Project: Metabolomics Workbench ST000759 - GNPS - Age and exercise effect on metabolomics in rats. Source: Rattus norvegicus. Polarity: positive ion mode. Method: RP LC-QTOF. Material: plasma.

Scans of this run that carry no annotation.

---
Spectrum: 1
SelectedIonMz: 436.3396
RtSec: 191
moz: [113.133,127.018,149.023,165.030,167.033,279.160,367.270,391.277,418.331,436.337]
rel: [33,24,572,29,82,126,37,633,29,999]

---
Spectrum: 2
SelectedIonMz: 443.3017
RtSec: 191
moz: [309.208,323.223,383.244,383.280]
rel: [840,999,253,38]

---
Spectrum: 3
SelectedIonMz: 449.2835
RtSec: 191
moz: [59.063,104.992,315.227,367.281,389.260,449.284]
rel: [315,62,70,999,341,657]

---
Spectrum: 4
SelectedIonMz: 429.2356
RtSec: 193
moz: [88.115,89.117,102.136,306.935,346.079,429.238]
rel: [34,19,14,12,50,999]

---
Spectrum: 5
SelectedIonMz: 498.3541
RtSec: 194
moz: [327.289,339.289,372.975,399.244,445.368,463.365,463.380,481.359,481.392,498.352]
rel: [999,98,437,81,183,230,175,81,99,813]

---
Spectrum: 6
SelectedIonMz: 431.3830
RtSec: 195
moz: [228.192,244.195,244.254,266.258,371.170,371.220,373.200,414.326,414.339,431.382]
rel: [141,81,146,85,90,40,120,240,95,999]

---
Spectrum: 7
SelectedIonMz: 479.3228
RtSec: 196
moz: [59.063,88.113,89.116,443.369,461.383,479.322]
rel: [125,999,229,36,87,478]

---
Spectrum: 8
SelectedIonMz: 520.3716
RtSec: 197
moz: [100.113,184.072,216.140,281.045,433.282,485.289,502.327,503.287,505.343,520.373]
rel: [262,79,28,26,198,37,24,34,28,999]

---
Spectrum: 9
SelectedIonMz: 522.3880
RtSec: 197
moz: [102.129,104.109,132.139,184.071,435.262,504.321,504.343,505.428,520.734,522.390]
rel: [759,45,305,164,107,30,131,60,37,999]

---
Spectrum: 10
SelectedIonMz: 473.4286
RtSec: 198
moz: [88.113,301.138,413.265,473.428]
rel: [662,69,999,619]

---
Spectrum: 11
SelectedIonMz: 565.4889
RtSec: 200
moz: [88.113,442.364,460.376,478.386,565.490]
rel: [113,106,253,999,883]

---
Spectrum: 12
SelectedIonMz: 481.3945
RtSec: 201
moz: [88.113,89.117,169.024,257.007,413.259,421.194,421.265,446.365,464.382,481.396]
rel: [619,301,270,78,124,75,489,90,211,999]

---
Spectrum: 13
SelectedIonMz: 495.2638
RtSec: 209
moz: [301.140,413.263,495.264]
rel: [57,999,210]

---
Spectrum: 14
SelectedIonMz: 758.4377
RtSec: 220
moz: [88.113,184.072,281.054,309.282,341.009,503.111,696.288,698.362,756.143,758.444]
rel: [88,357,18,25,13,13,15,17,26,999]

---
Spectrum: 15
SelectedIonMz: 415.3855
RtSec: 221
moz: [59.063,88.114,89.117,102.129,295.200,302.141,303.147,354.968,397.335,415.386]
rel: [913,216,130,138,104,278,294,57,80,999]

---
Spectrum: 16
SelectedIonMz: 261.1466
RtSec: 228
moz: [98.975,99.978,139.998,141.004,141.036,159.041,160.037,200.965,201.059,201.097]
rel: [999,281,332,222,742,236,553,531,854,531]

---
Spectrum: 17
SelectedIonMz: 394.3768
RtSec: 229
moz: [59.063,71.089,149.023,150.027,151.027,152.030,169.038,195.119,377.333,394.379]
rel: [999,83,655,553,562,257,99,237,134,923]

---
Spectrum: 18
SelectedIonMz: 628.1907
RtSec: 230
moz: [223.062,266.997,281.051,341.016,355.067,371.099,429.089,445.118,593.156,628.191]
rel: [199,157,178,181,813,999,129,213,78,640]

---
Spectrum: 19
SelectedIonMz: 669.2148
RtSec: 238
moz: [59.063,278.146,279.092,279.145,309.275,413.265,607.056,609.388,616.176,669.214]
rel: [126,36,96,27,29,98,38,53,46,999]

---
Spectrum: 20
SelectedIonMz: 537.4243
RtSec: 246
moz: [59.063,227.197,281.044,282.056,356.072,477.199,477.219,479.363,501.290,537.423]
rel: [163,7,16,14,7,9,8,20,8,999]

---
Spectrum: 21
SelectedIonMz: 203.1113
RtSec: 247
moz: [82.999,101.008,102.091,102.133,128.953,143.016,143.029,143.056,143.076,203.110]
rel: [999,885,230,119,242,127,101,993,121,652]

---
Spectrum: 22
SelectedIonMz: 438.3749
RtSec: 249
moz: [88.113,133.088,149.024,150.031,151.027,239.148,378.210,393.288,421.350,438.374]
rel: [340,301,337,285,148,999,248,745,329,804]

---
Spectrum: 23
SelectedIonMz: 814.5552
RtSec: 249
moz: [184.073,674.433,796.541,814.552]
rel: [124,13,104,999]

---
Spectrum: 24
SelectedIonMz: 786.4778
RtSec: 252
moz: [88.113,184.072,309.276,396.292,726.396,768.508,786.476]
rel: [59,245,11,32,27,11,999]

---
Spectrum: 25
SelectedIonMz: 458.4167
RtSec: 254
moz: [88.113,155.030,173.041,286.171,397.288,398.294,423.358,441.318,441.360,458.417]
rel: [850,40,113,89,121,999,205,75,56,875]

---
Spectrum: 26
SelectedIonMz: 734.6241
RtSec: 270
moz: [173.041,285.164,397.291,415.297,734.621]
rel: [30,113,999,37,506]

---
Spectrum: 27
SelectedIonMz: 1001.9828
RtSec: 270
moz: [133.092,177.118,309.276,520.336,780.503,990.613,995.954,996.304,996.613,1001.980]
rel: [53,70,260,45,55,216,62,275,82,999]

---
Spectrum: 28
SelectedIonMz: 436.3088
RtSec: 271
moz: [71.087,149.023,167.034,261.149,279.158,374.274,376.287,391.283,418.339,419.315]
rel: [32,844,120,63,134,91,999,808,30,41]

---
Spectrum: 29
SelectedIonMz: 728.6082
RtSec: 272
moz: [149.023,167.033,261.146,279.158,391.283,728.616]
rel: [314,106,40,115,999,34]

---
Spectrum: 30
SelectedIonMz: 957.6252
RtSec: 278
moz: [133.086,307.259,309.277,310.278,946.274,946.609,951.950,952.263,952.288,957.619]
rel: [39,47,183,37,54,27,116,36,92,999]

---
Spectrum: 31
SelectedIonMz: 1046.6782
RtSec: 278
moz: [309.276,310.281,371.227,432.277,476.310,507.281,1035.294,1041.002,1041.345,1046.681]
rel: [124,41,27,17,18,18,16,181,32,999]

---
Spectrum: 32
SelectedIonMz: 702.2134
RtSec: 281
moz: [223.062,266.998,281.049,341.016,355.069,371.099,429.087,445.118,667.172,702.209]
rel: [107,94,141,226,480,448,349,338,118,999]

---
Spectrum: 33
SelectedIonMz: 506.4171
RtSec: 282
moz: [88.113,116.145,321.129,377.185,433.242,489.307,506.417]
rel: [891,109,121,381,212,468,999]

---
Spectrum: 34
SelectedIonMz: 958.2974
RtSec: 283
moz: [133.088,307.256,309.275,310.279,898.470,946.941,952.606,952.630,952.945,958.294]
rel: [48,42,250,63,47,36,71,128,43,999]

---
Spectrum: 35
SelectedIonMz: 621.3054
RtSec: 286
moz: [223.050,271.205,279.115,335.176,433.141,453.121,509.182,556.253,565.244,621.302]
rel: [36,26,46,38,26,90,215,24,143,999]

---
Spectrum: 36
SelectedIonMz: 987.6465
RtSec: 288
moz: [133.087,177.113,309.277,310.281,608.462,981.635,981.965,982.304,984.499,987.642]
rel: [31,23,290,43,24,19,182,114,32,999]

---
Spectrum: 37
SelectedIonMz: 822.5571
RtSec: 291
moz: [184.073,309.275,310.281,431.170,432.176,804.549,818.019,822.552]
rel: [123,52,10,14,11,342,12,999]

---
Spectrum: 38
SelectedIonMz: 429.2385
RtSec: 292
moz: [88.115,102.127,146.978,165.090,295.184,368.987,429.239]
rel: [26,16,9,48,7,15,999]

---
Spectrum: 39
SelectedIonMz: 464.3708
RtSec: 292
moz: [74.098,88.111,171.137,343.018,404.361,419.314,428.358,446.359,447.120,464.369]
rel: [465,40,28,22,55,176,44,25,37,999]

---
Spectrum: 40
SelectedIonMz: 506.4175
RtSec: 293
moz: [88.112,116.109,116.143,446.364,506.419]
rel: [644,24,71,110,999]

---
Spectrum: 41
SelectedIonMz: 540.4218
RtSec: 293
moz: [88.114,95.088,128.055,177.109,223.065,313.263,327.196,372.963,505.367,523.411]
rel: [182,378,293,172,386,229,702,999,582,592]

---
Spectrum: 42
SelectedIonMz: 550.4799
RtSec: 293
moz: [88.113,317.101,318.104,428.370,490.200,490.248,490.273,492.338,497.436,550.478]
rel: [505,68,58,29,23,162,35,31,23,999]

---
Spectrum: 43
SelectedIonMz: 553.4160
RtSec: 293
moz: [59.063,493.211,553.419]
rel: [432,140,999]

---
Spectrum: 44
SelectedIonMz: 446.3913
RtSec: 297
moz: [139.076,149.135,162.089,165.091,308.309,411.349,418.371,428.385,429.369]
rel: [31,51,32,125,68,33,36,999,83]

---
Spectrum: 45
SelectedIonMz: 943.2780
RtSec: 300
moz: [133.087,177.112,283.172,309.277,310.283,327.201,931.946,937.610,937.934,943.283]
rel: [30,22,19,358,21,20,28,191,85,999]

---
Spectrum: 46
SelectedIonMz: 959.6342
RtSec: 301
moz: [133.084,309.278,310.281,327.199,371.227,415.252,652.492,953.623,953.961,959.634]
rel: [34,239,48,26,36,28,36,30,102,999]

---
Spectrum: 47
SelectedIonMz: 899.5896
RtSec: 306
moz: [309.278,310.278,507.274,754.431,868.474,888.243,893.571,893.916,894.257,899.591]
rel: [401,45,37,44,58,55,63,229,121,999]

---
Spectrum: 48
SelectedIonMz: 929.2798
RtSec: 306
moz: [133.087,221.142,309.277,310.279,353.305,639.486,917.900,923.598,923.942,929.279]
rel: [48,32,318,60,28,33,28,172,26,999]

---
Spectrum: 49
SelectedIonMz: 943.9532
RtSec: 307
moz: [287.148,309.277,310.280,371.224,375.192,821.801,932.604,937.945,938.276,943.955]
rel: [41,492,134,25,22,22,73,34,200,999]

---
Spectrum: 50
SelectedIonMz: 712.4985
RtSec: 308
moz: [59.063,133.089,309.277,310.284,416.243,549.312,571.348,571.373,630.437,652.426]
rel: [168,194,861,243,187,377,165,256,999,469]

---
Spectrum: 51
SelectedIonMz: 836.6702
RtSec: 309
moz: [165.090,184.073,309.279,429.371,446.401,575.498,576.502,778.536,836.665]
rel: [542,50,63,678,62,169,999,57,590]

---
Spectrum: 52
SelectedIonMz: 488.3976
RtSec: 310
moz: [97.077,98.095,100.113,127.109,277.208,327.248,359.206,446.375,471.324,488.394]
rel: [51,41,42,47,139,999,138,44,540,409]

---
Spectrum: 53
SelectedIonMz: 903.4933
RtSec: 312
moz: [625.514,626.519,886.548,903.495]
rel: [182,999,218,223]

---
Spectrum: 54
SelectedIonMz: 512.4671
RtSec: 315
moz: [85.030,89.061,133.086,177.110,327.200,430.245,453.392,495.388,512.462]
rel: [25,48,99,47,447,15,32,81,999]

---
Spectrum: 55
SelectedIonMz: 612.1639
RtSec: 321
moz: [207.032,223.062,281.050,297.080,299.056,355.066,371.100,373.072,595.135,612.159]
rel: [119,217,895,430,88,732,117,80,128,999]

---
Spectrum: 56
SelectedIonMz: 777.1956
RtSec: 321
moz: [184.073,309.276,310.282,355.071,371.095,430.081,520.327,771.519,771.851,777.194]
rel: [70,563,41,34,31,36,28,140,77,999]

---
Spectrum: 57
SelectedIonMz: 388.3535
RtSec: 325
moz: [88.115,101.060,111.044,129.055,147.063,259.191,371.218,371.243,371.313,388.353]
rel: [46,38,34,80,43,41,52,26,185,999]

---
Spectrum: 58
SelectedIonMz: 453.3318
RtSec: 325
moz: [88.114,102.130,187.036,333.130,407.339,417.365,420.343,435.382,436.340,453.331]
rel: [47,39,182,15,15,11,12,120,9,999]

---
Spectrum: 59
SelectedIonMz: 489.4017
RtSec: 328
moz: [59.063,59.072,99.091,160.992,299.262,317.097,360.211,431.330,472.327,489.402]
rel: [120,36,74,26,47,139,39,14,74,999]

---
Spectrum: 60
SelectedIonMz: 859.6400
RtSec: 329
moz: [413.264,469.328,469.363,859.634]
rel: [999,39,132,431]
